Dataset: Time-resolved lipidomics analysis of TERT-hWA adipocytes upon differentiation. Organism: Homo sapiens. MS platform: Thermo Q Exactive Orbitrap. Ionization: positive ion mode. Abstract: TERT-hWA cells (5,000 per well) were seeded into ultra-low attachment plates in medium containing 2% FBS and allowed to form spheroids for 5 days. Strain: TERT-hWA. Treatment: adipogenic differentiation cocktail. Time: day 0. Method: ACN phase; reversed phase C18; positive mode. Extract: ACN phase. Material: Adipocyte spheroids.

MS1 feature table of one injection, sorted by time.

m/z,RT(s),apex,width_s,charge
272.149,215,2.4e4,72,-
614.332,217,7.3e4,14,-
326.269,217,2.4e4,16,-
253.143,217,2.1e4,32,-
675.262,220,1.2e5,11,-
422.384,220,1.1e5,91,1
526.315,220,9.2e4,13,-
456.230,220,9.1e4,139,1
440.870,220,8.3e4,299,-
411.172,220,5.1e4,91,-
409.314,220,2.3e4,24,-
338.796,220,1.8e4,24,-
428.337,223,9.4e4,14,-
420.257,223,6.3e4,19,-
539.319,223,5.6e4,11,-
379.361,223,3.9e4,104,-
348.238,223,2.6e4,27,-
442.827,225,3.5e4,198,-
364.234,225,2.7e4,109,-
284.222,225,2.3e4,11,-
357.204,225,2.0e4,13,-
578.348,228,1.4e5,8,-
716.552,233,1.3e5,11,-
496.826,233,3.0e4,22,-
524.375,236,1.1e5,13,-
438.298,236,9.9e4,11,-
510.355,236,6.2e4,19,-
340.932,236,2.3e4,35,-
446.348,239,1.5e5,11,-
304.895,239,1.5e5,265,-
777.545,239,1.1e5,11,-
474.378,239,1.1e5,11,-
516.369,239,8.8e4,11,-
508.857,239,6.3e4,353,-
344.316,239,4.5e4,46,-
538.800,239,3.1e4,67,-
295.957,239,2.8e4,158,-
251.000,239,2.7e4,11,-
537.167,239,2.6e4,46,-
432.363,241,1.6e5,11,-
755.531,241,1.2e5,11,2
333.300,241,1.1e5,110,-
444.287,241,4.2e4,195,-
261.221,241,3.7e4,126,-
401.411,241,3.2e4,43,-
304.176,241,3.1e4,158,-
332.243,241,2.9e4,32,-
514.876,241,2.7e4,43,-
375.844,241,2.4e4,22,-
425.267,244,1.3e5,13,-
478.439,244,7.1e4,11,-
408.261,244,3.9e4,19,-
536.803,244,3.2e4,51,-
486.798,244,3.0e4,57,-
313.162,244,2.9e4,99,-
355.281,244,2.8e4,54,-
295.152,244,2.5e4,32,-
360.851,247,5.6e4,478,-
299.258,247,4.7e4,62,-
676.455,247,4.4e4,24,-
388.255,247,2.9e4,86,-
369.384,250,4.0e4,11,-
301.293,250,3.8e4,40,-
310.851,250,2.3e4,13,-
354.337,255,7.8e4,16,-
430.234,255,5.2e4,14,-
378.334,255,3.5e4,56,-
275.237,255,3.3e4,107,-
328.248,255,2.3e4,16,-
391.107,255,2.1e4,14,-
428.374,258,5.2e4,21,-
349.237,258,2.9e4,35,-
314.232,258,2.3e4,19,-
574.375,260,1.2e5,8,-
326.305,260,6.0e4,11,-
356.353,260,4.6e4,217,-
482.856,260,2.8e4,77,-
340.212,260,2.6e4,13,-
330.264,260,2.5e4,16,-
385.154,260,2.4e4,19,-
326.254,260,2.1e4,11,-
358.332,263,7.7e4,102,-
371.101,263,6.8e4,11,-
385.379,263,5.5e4,13,-
331.202,263,2.3e4,22,-
453.861,263,2.2e4,24,-
316.285,263,2.2e4,19,-
480.426,266,5.5e4,61,-
330.300,266,4.9e4,189,-
352.233,266,3.3e4,35,-
335.255,266,2.9e4,30,-
332.840,266,2.1e4,16,-
441.300,268,1.1e5,13,-
650.442,268,1.0e5,13,-
272.945,268,2.5e4,27,-
604.791,268,2.5e4,29,-
391.342,274,6.3e4,19,-
355.227,274,5.2e4,16,-
282.279,274,3.1e4,21,-
376.233,274,3.0e4,80,-
